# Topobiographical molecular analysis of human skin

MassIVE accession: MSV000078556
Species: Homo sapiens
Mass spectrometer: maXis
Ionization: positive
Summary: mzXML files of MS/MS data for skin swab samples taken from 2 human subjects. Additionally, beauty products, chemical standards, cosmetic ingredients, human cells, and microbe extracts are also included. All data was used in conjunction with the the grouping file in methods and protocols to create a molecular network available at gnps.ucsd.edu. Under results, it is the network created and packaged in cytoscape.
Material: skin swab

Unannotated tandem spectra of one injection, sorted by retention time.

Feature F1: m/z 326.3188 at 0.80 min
103.0733 13
109.0985 7
123.1147 10
127.1539 8
179.1802 8
187.1651 13
247.2616 8
261.1218 8
267.2692 18
285.2782 100
286.2824 23
303.2909 18
304.2942 18
309.2102 7

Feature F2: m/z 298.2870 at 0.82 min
95.0856 8
109.1029 5
117.0899 6
124.1187 4
127.1112 4
159.1337 5
176.0131 4
237.2206 6
239.2343 17
240.2336 8
257.2468 100
258.2498 25
275.2567 29
276.2614 9

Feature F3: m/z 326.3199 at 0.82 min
95.0845 5
103.0748 5
109.1077 6
123.1155 8
137.1328 8
154.1265 6
173.1541 5
249.2554 6
267.2693 19
268.2702 8
285.2790 100
286.2840 20
303.2873 30
310.1250 5

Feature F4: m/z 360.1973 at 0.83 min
105.0339 23
129.0892 6
141.0932 7
163.0753 100
164.0777 15
165.0836 6
167.0975 7
192.9758 7
201.1162 7
250.9706 9
319.1760 7
335.0795 7
341.2341 5

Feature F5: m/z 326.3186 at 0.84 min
95.0852 4
97.1027 8
109.1013 5
145.1256 4
149.1324 4
233.2051 5
249.2565 5
267.2681 8
285.2781 100
286.2821 17
287.2781 5
303.2874 16
304.2951 6
312.2135 4

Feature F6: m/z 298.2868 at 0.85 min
109.0998 9
123.1184 8
151.1513 7
152.0538 4
153.1261 6
213.1906 4
238.2171 4
239.2378 16
240.2372 4
257.2473 100
258.2475 16
275.2572 22
276.2625 7
289.2710 7

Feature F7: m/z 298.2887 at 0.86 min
103.0756 9
109.1015 8
121.0997 6
131.1073 6
139.1056 5
159.1387 4
219.2110 6
239.2370 7
257.2469 100
257.3070 4
258.2522 32
259.2553 6
275.2570 31
276.2651 7

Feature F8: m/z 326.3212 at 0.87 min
97.0985 8
98.9798 4
99.1183 9
101.0596 9
103.0734 5
137.1327 5
234.2294 5
247.2366 8
249.2589 7
267.2669 19
285.2791 100
286.2852 26
303.2899 25
304.2927 7

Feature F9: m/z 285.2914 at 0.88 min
103.0743 100
109.1037 46
115.0755 46
117.0906 61
121.1001 41
123.1114 44
125.0950 56
149.1331 49
173.1519 46
177.1650 59
187.1669 68
199.1686 46
201.1876 51
243.2323 52

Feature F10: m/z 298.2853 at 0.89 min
95.0857 6
103.0743 5
109.1003 7
111.0819 4
135.1146 4
139.1160 5
145.1213 5
237.2242 5
239.2360 11
240.2383 15
257.2469 100
258.2507 21
275.2564 43
276.2584 6

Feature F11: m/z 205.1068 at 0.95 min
89.0411 7
115.0556 9
118.0660 13
130.0647 15
132.0793 8
139.0789 7
143.0727 9
144.0779 14
145.9300 10
146.0592 32
159.0917 14
163.9412 19
188.0706 100
189.0754 14

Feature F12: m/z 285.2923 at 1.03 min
103.0764 100
111.0831 41
111.1155 41
117.0898 58
131.1056 50
149.1320 54
159.1384 46
163.1465 45
167.1406 74
173.1488 64
181.1605 51
195.1754 57
247.2379 50
265.2500 44

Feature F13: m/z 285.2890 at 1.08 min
101.0591 59
103.0741 76
111.1168 73
123.1194 59
125.0964 67
139.1098 90
145.1219 74
153.1275 54
163.1458 100
167.1410 53
201.1844 72
205.1957 51
229.2187 64
247.2472 59

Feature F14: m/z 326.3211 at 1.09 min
95.0847 3
103.0742 4
109.1025 7
111.0798 5
123.1168 4
153.1260 4
159.1384 3
177.1616 3
267.2675 13
285.2782 100
286.2809 17
287.2851 4
303.2886 27
304.2923 5

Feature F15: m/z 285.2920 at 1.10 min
95.0857 19
97.1005 19
101.0567 27
103.0757 100
125.0928 24
131.1054 31
139.1106 38
177.1662 18
187.1717 22
215.1987 36
225.2168 19
229.2181 19
247.2404 29
265.2544 20

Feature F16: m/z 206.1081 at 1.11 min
115.0539 14
117.0534 12
118.0640 13
119.0700 8
128.0454 6
130.0676 12
132.0832 6
143.0710 11
146.0603 23
147.0806 6
159.0910 10
160.0931 6
188.0690 100
189.0716 10

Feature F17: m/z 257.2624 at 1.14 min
93.0715 42
101.0591 27
103.0751 100
107.0852 39
109.1018 28
117.0917 42
131.1076 41
135.1171 81
139.1119 36
145.1238 29
149.1335 41
159.1388 44
187.1674 52
205.1765 30

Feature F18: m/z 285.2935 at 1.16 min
95.0841 53
97.1004 60
103.0752 82
109.1015 81
121.0985 59
123.1152 43
125.0937 43
125.1292 43
135.1148 56
139.1113 69
153.1268 69
192.1832 51
201.1851 56
215.1966 100

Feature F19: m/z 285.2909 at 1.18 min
103.0751 100
111.1171 42
117.0918 76
125.0938 45
131.1060 48
139.1112 64
149.1324 82
159.1383 51
163.1483 49
167.1422 38
173.1530 99
187.1673 72
195.1731 43
247.2419 70

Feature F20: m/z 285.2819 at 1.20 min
103.0741 11
107.0849 8
117.0917 6
131.1067 8
135.1169 10
139.1137 7
145.1202 7
187.1701 8
191.1740 8
201.1829 8
229.2130 9
248.2432 8
261.2450 7
285.2780 100

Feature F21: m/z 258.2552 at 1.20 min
98.0386 40
101.0590 79
103.0753 100
111.1161 91
117.0900 51
118.0980 46
135.1161 65
159.1384 65
163.1466 61
174.1559 61
187.1744 70
201.1816 77
219.2116 63
258.2512 88

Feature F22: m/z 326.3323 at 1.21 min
103.0722 4
109.1005 4
111.1143 5
137.1329 4
149.1312 4
163.1473 4
173.1498 4
243.2390 4
267.2674 13
268.2733 4
285.2786 100
286.2804 21
303.2906 18
304.2906 4

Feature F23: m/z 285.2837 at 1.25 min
103.0744 100
109.1013 27
127.1539 27
131.1029 27
153.1265 28
168.1401 26
173.1498 32
215.1981 58
217.0779 32
247.2422 41
265.2540 54
266.2542 28
267.2000 30
283.2682 43

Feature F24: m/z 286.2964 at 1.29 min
103.0753 90
111.1134 47
117.0886 60
121.0989 57
125.0954 100
131.1053 55
139.1112 66
149.1332 88
153.1243 51
159.1365 88
163.1516 59
177.1580 72
215.1984 100
243.2279 50

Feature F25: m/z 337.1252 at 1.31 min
130.1576 75
133.0886 68
136.0731 79
188.0638 68
205.0943 82
223.1127 61
297.3111 82
314.8751 68
315.1680 86
320.0931 100
321.1433 75
335.1418 54
335.2294 54

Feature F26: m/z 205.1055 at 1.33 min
115.0543 8
117.0587 7
118.0655 12
131.0741 4
132.0797 8
142.0641 4
143.0751 7
144.0825 6
145.0838 4
146.0596 21
159.0903 7
170.0579 5
188.0709 100
189.0740 14

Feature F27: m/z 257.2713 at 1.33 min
97.0647 47
103.0755 100
109.1016 52
117.0903 74
131.1052 66
135.1140 84
139.1118 47
149.1329 48
163.0702 56
177.1598 49
195.1720 47
200.1982 53
201.1830 49
219.2083 57

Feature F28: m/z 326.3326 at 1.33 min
95.0860 3
103.0753 5
131.1052 3
137.1345 5
201.1859 4
215.2002 5
267.2687 14
285.2786 100
286.2825 24
303.2886 19

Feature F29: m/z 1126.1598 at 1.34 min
144.0726 8
146.0604 14
188.0700 100
189.0732 13
190.0785 13
200.0997 8
205.0975 99
206.1020 22
206.1463 8
206.8120 9
545.9482 10
892.4417 10
922.0028 75
923.0078 7

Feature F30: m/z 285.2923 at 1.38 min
95.0802 48
109.0997 56
117.0925 70
131.1066 51
135.1144 71
139.1118 65
153.1266 100
163.1464 98
177.1490 52
187.1692 62
191.1804 55
195.1767 66
215.2006 63
247.2389 73

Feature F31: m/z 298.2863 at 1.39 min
103.0733 8
109.1007 4
111.1134 5
123.1176 5
135.1157 4
145.1209 7
163.1463 5
215.2042 4
239.2350 21
240.2374 5
257.2473 100
258.2493 27
275.2571 35
276.2619 6

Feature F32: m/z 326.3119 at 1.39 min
95.0828 4
103.0735 4
109.1018 6
111.1165 4
167.1412 4
201.1812 3
265.2581 4
267.2688 15
268.2731 8
285.2786 100
286.2836 20
287.2836 5
303.2901 20
304.2909 9

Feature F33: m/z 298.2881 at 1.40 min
103.0753 5
109.1007 4
117.0907 3
131.1068 3
159.1380 3
173.1536 5
201.1872 3
215.2007 4
239.2358 21
240.2383 4
257.2469 100
258.2510 23
275.2568 14
276.2606 7

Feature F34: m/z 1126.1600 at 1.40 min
118.0654 12
146.0598 18
147.0662 9
188.0715 85
189.0728 20
205.0978 100
206.0946 13
207.1108 10
211.1098 8
613.6647 8
649.9824 8
677.9730 8
922.0079 40
923.0229 13

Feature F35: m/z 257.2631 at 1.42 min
95.0842 51
103.0752 100
115.0734 57
117.0909 62
121.1046 42
135.1160 69
139.1094 61
140.1165 60
145.1229 48
149.1332 63
159.1379 58
173.1537 62
201.1837 86
237.2218 64

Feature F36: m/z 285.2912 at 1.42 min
103.0754 78
111.1182 41
117.0907 71
135.1171 74
149.1308 100
163.1470 54
167.1422 57
173.1542 82
187.1663 53
195.1722 57
215.1978 65
233.2113 71
243.2319 84
247.2384 58

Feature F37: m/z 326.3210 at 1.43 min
95.0868 4
117.0888 4
123.1174 7
139.1095 6
153.1622 4
215.1975 5
229.2097 4
265.2517 6
267.2676 16
268.2755 4
285.2782 100
286.2812 19
303.2898 24
304.2922 8

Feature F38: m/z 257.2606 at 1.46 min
101.0592 22
103.0744 100
117.0904 36
121.1016 23
131.1079 25
135.1169 27
145.1219 23
149.1308 28
153.1277 25
163.1496 23
177.1651 23
187.1695 36
215.2002 20
237.2205 23

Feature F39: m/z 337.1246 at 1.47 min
103.0540 56
109.1023 78
120.0832 64
121.0809 53
154.9471 67
167.0898 58
208.0919 69
223.1071 97
231.1088 72
239.2369 86
257.2474 100
258.2447 61
292.1265 64
335.1233 64

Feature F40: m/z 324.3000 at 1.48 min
95.0841 5
111.1134 4
135.1169 4
137.1304 6
153.1310 4
187.1651 5
195.1681 4
249.2542 6
267.2679 16
283.2665 6
285.2793 100
286.2824 13
303.2888 31
304.2914 7

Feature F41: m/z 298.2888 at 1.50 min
95.0858 4
103.0753 8
109.1012 7
117.0906 7
131.1081 4
159.1391 4
167.1417 4
221.2225 4
237.2194 4
239.2369 23
257.2468 100
258.2501 22
275.2571 24
276.2619 6

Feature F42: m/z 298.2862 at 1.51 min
95.0862 8
103.0745 6
109.1007 6
123.1154 4
135.1134 5
195.1749 3
237.2191 6
239.2347 17
240.2372 4
257.2473 100
258.2515 20
259.2514 4
275.2567 29
276.2603 5

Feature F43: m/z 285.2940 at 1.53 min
103.0748 100
109.1007 64
117.0934 73
125.0956 77
135.1165 89
159.1377 51
163.1459 49
167.1443 76
173.1527 63
187.1687 98
229.2161 55
243.2326 78
247.2411 72
265.2476 80

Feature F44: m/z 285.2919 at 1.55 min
103.0757 100
109.0984 64
111.1175 63
117.0901 59
121.1008 51
125.0973 49
135.1150 64
145.1227 52
149.1373 61
173.1512 49
177.1602 91
201.1856 62
229.2151 70
247.2421 52

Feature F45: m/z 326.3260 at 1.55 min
95.0873 5
109.1012 5
110.0993 5
111.1185 5
151.1454 4
165.1628 4
249.2587 4
265.2511 6
267.2684 17
285.2787 100
286.2816 20
287.2881 6
303.2909 24
317.3069 4

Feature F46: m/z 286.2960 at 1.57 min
103.0749 100
121.1006 78
125.0960 63
139.1084 87
145.1239 57
159.1365 76
167.1420 60
173.1555 65
181.1604 67
187.1694 51
201.1850 51
205.1783 63
229.2143 98
265.2634 57

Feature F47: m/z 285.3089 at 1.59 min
97.1006 39
103.0772 52
111.1176 100
117.0886 41
121.0992 51
131.1052 47
149.1300 68
153.1276 32
163.1494 32
173.1556 91
201.1889 44
215.1998 44
243.2336 39
265.2535 44

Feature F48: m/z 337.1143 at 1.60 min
121.0634 43
136.0614 43
137.0605 59
137.1350 43
165.1653 51
215.0203 41
223.1058 100
237.2422 41
249.1189 47
253.0188 55
257.2453 57
281.1336 41
304.9319 51
318.9913 43

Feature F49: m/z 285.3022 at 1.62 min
103.0756 100
107.0867 31
111.0798 40
111.1133 34
117.0915 28
125.0948 24
131.1073 29
135.1168 45
145.1223 31
149.1309 40
173.1546 93
201.1852 38
243.2311 36
247.2448 54

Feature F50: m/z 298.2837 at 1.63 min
95.0854 4
97.1032 4
103.0734 4
109.1013 4
123.1153 6
137.1280 3
151.1483 4
165.1646 4
219.2051 4
239.2364 13
257.2480 100
258.2505 25
275.2567 19
276.2619 10

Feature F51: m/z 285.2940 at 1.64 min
103.0740 100
111.0808 40
111.1166 44
117.0933 41
139.1101 70
145.1281 44
149.1346 50
163.1465 75
167.1443 67
177.1602 72
181.1582 72
201.1854 48
209.1880 51
243.2348 41

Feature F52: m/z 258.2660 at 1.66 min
101.0604 24
103.0754 100
104.0778 34
111.0783 37
111.1154 28
117.0897 42
131.1069 30
135.1180 38
139.1114 34
163.1452 22
181.1582 26
198.1106 21
201.1830 42
216.2027 26

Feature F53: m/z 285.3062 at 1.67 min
103.0762 68
104.0758 50
109.1023 74
115.0762 49
123.1186 55
131.1052 63
145.1206 74
153.1268 100
163.1449 53
173.1543 51
195.1742 61
201.1847 62
219.1972 54
229.2148 78

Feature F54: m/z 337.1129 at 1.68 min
92.8989 54
106.0484 68
177.1026 51
183.1019 54
233.1534 68
256.0258 57
257.2531 100
257.9827 57
275.2532 41
303.2434 54
320.1260 46
335.1156 43

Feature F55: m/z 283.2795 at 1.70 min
103.0762 73
110.1028 47
115.0746 100
125.0954 66
139.1112 73
145.1231 47
153.1260 78
156.1869 49
163.1451 49
173.1539 61
187.1700 63
191.1793 66
201.1830 73
247.2402 61

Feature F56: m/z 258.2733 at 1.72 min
103.0735 91
109.1006 72
117.0903 100
121.0988 57
125.0964 54
132.1018 65
139.1090 91
145.1232 46
149.1323 91
153.1260 60
159.1372 65
163.1487 65
173.1580 52
256.2643 52

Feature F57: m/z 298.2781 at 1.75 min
95.0863 5
103.0762 5
109.1012 8
111.1175 7
129.0919 6
131.1074 6
165.1669 5
187.1680 5
221.2228 7
239.2373 17
257.2473 100
258.2493 26
275.2580 26
276.2607 14

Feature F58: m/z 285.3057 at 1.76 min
103.0732 49
111.0771 46
115.0754 60
135.1163 70
153.1247 78
163.1477 100
175.1673 46
195.1765 51
219.1969 52
229.2177 59
243.2272 81
247.2384 57
254.0888 46
265.2587 56

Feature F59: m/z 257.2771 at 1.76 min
95.0863 28
97.0986 47
103.0737 100
109.1028 52
117.0917 58
121.1036 57
123.1151 41
125.0930 41
145.1216 36
153.1276 62
181.1557 44
215.2010 38
219.2067 33
255.1167 37

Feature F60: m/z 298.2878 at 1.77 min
95.0841 6
101.0591 4
109.1017 4
125.1330 4
127.1448 3
153.1244 3
159.1382 3
221.2260 3
239.2367 16
257.2465 100
258.2518 18
259.2487 3
275.2580 22
276.2605 5

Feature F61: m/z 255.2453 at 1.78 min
95.0866 46
97.1096 35
103.0742 80
104.0798 36
117.0912 62
121.1049 70
131.1055 100
159.1373 69
173.1543 58
181.1593 47
185.9158 39
201.1831 50
236.9390 39
237.2206 55

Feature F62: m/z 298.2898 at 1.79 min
103.0736 9
109.1013 9
111.0840 4
137.1279 6
187.1712 6
201.1864 5
219.2092 5
237.2237 7
239.2367 28
240.2329 7
257.2463 100
258.2522 36
275.2586 30
276.2629 5

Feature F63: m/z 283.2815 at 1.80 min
95.0838 53
135.1151 100
145.1197 59
153.1629 41
159.1376 50
167.1420 57
169.1649 47
196.1760 55
209.1902 52
219.1976 45
243.2305 55
247.2437 98
265.2526 66
266.2159 52

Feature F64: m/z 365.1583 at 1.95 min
127.1471 67
130.0782 64
187.0671 67
215.1369 73
243.1030 67
255.9780 97
267.2680 100
285.2815 49
291.8953 61
303.1376 49
363.1667 55

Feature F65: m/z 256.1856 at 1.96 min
103.0762 100
105.0027 44
108.9984 42
110.0700 39
111.0526 39
117.0881 49
131.1060 49
139.1095 83
153.1260 53
163.0727 73
177.1676 42
205.1796 49
221.1536 44
237.2187 53

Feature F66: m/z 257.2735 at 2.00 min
97.0665 62
103.0769 100
109.0952 43
111.0777 67
113.0633 38
117.0893 70
121.1027 60
139.1078 45
149.1310 43
173.1596 42
195.1732 48
201.1827 68
205.1796 45
237.2238 40

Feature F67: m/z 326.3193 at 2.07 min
95.0846 3
109.1007 8
111.1159 5
123.1180 4
124.1231 3
139.1117 4
146.1321 3
179.1791 4
265.2607 5
267.2683 8
268.2683 4
285.2780 100
286.2845 16
303.2871 12

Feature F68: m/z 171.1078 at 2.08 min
109.1002 24
124.0522 23
125.0974 23
126.0688 23
130.9656 27
137.0325 26
139.0038 23
141.0555 57
143.0624 24
147.0661 26
148.9762 23
155.0014 26
169.0490 100
169.0770 28

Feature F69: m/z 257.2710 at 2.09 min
103.0744 100
108.0886 38
120.0788 46
145.1190 66
149.1008 43
163.0716 68
163.1834 43
173.1543 52
192.1232 48
203.1116 52
207.0263 41
219.2090 73
232.7407 43
241.1070 48

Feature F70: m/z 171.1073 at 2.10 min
109.0669 91
113.0582 71
126.0354 85
131.9739 68
133.0198 62
135.0851 74
137.0954 65
138.0468 76
145.1053 79
149.0571 68
154.9099 65
157.0901 91
162.0501 68
169.0483 100

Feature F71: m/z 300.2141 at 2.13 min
103.0742 7
123.1205 5
133.0875 6
135.1047 6
137.0632 6
163.0032 5
201.1831 9
239.2392 34
257.2456 100
258.2501 45
275.2592 33
276.2598 12
283.1758 7
285.2843 9

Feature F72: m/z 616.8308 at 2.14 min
143.1184 80
157.0603 71
184.0691 100
195.0916 66
212.1005 74
229.1424 74
232.1195 66
253.1012 74
356.1825 66
415.2459 86
485.0708 77
489.2728 89
568.3222 71
582.4526 80

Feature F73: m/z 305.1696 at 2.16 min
102.0634 27
137.0586 64
144.0868 29
151.0468 29
198.0742 26
243.0528 25
259.0696 26
271.1153 25
272.1034 28
285.2799 100
286.2762 31
287.1542 31
303.1713 54
303.2834 29

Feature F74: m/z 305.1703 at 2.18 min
94.0384 16
106.0770 16
116.0500 18
134.0190 17
137.0602 100
138.0631 16
139.0362 18
201.1133 18
209.0911 17
213.1817 17
234.1197 17
237.1349 17
285.1514 19
285.2801 68

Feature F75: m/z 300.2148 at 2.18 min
111.1182 8
131.1035 9
133.0848 20
137.0610 9
137.1336 7
177.1116 16
219.1995 7
239.2334 30
257.2476 100
258.2488 25
259.2530 9
275.2572 34
276.2600 14
283.1754 27

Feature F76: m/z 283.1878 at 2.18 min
103.0738 63
107.0842 89
111.1217 51
115.0763 60
123.1201 43
135.1183 68
139.1102 48
163.1512 63
167.1433 48
201.1825 69
229.2167 51
247.2398 100
265.2566 58
281.1389 85

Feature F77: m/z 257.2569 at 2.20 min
97.0998 57
103.0742 57
109.0993 39
117.0902 100
147.1167 27
149.1348 41
153.1274 27
163.1498 61
173.1540 26
184.1391 26
187.1665 38
215.1952 26
219.2104 37
237.2207 44

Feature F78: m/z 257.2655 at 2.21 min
95.0854 38
97.1018 47
109.0648 35
121.1016 62
125.0937 41
131.1074 46
135.1169 100
136.1194 36
139.1089 50
149.1202 35
153.1294 33
187.1717 41
219.2105 56
255.1251 38

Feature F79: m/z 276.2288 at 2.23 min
120.0810 37
137.0977 20
159.0999 19
169.0878 20
174.1557 21
175.1094 18
186.1192 22
187.1730 21
207.1092 18
213.9225 20
234.1714 22
239.1599 18
257.2447 100
258.2496 39

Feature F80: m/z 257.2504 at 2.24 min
101.0555 3
103.0735 4
104.0798 3
105.0352 3
111.1133 3
117.0902 4
121.1027 5
135.1169 5
153.1302 6
197.0848 3
201.1855 4
239.1283 4
255.0912 3
257.2475 100

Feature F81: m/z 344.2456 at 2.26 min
105.0315 21
110.0366 10
125.0629 24
134.0903 8
153.0964 10
163.0743 32
177.1066 9
185.0798 100
221.1446 9
242.0649 9
246.1452 13
311.1532 8
327.1971 25
342.1473 10

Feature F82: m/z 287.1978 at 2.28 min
109.1074 6
125.0950 6
139.1127 5
149.0182 5
149.1299 5
167.1411 6
177.1437 6
195.1776 5
227.2022 5
249.0905 5
252.1245 6
261.2501 7
271.2283 5
285.2788 100

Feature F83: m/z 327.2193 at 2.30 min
97.1028 8
103.0762 13
133.0860 9
137.1303 11
151.1494 7
187.1687 9
267.2672 20
268.2718 8
270.1798 7
285.2783 100
286.2845 36
303.2882 44
304.2953 8
318.3062 8

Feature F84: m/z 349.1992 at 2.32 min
99.0292 25
111.0484 23
123.0798 22
129.1050 21
185.0803 100
186.0905 26
186.1193 24
211.0745 33
293.0976 22
294.1313 24
295.1688 24
307.2666 22
329.1519 21
347.1706 25

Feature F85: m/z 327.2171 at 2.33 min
97.1037 9
109.1017 9
123.1166 9
133.0857 18
136.0777 8
139.1117 6
177.1130 13
243.2326 6
267.2697 22
285.2792 100
286.2806 39
287.2866 8
303.2914 13
304.3004 10

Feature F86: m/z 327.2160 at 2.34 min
109.1017 10
111.1188 7
123.1181 12
133.0853 28
177.1118 19
181.1605 5
201.1906 6
249.2572 6
267.2671 23
285.2789 100
286.2801 29
287.2868 6
303.2891 21
304.2906 6

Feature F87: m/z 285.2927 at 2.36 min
103.0741 52
105.0697 29
121.1015 28
136.1194 34
145.1230 47
149.1372 52
153.1295 53
181.1622 30
191.1805 36
195.0674 28
198.9903 29
215.1988 39
283.1195 42
283.1499 100

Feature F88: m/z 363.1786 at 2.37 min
105.0377 77
115.0413 85
164.0750 85
181.1005 85
230.1215 92
243.0900 77
279.1404 81
281.1036 100
281.1370 96
301.1180 88
305.0152 77
333.8796 92
344.9704 81
351.0418 92

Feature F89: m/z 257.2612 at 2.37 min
104.0798 58
107.0879 58
109.0960 63
111.0766 61
117.0915 100
121.0590 58
121.1014 55
137.1350 63
145.1205 95
153.1321 63
201.1838 61
233.0350 76
237.1656 66
255.1136 63

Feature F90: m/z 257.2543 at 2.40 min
89.0590 32
101.0596 32
103.0740 99
117.0921 49
125.0944 48
131.1038 62
135.1174 43
159.1380 100
165.0871 48
166.0941 35
173.1565 47
197.1176 30
215.1997 58
243.1326 44

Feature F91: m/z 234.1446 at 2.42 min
111.0458 10
125.0975 10
139.0731 11
145.0766 7
151.0762 9
173.0815 31
186.9339 7
192.9758 7
193.0918 9
199.0987 10
217.1072 100
217.1538 7
218.1106 21
222.0800 7
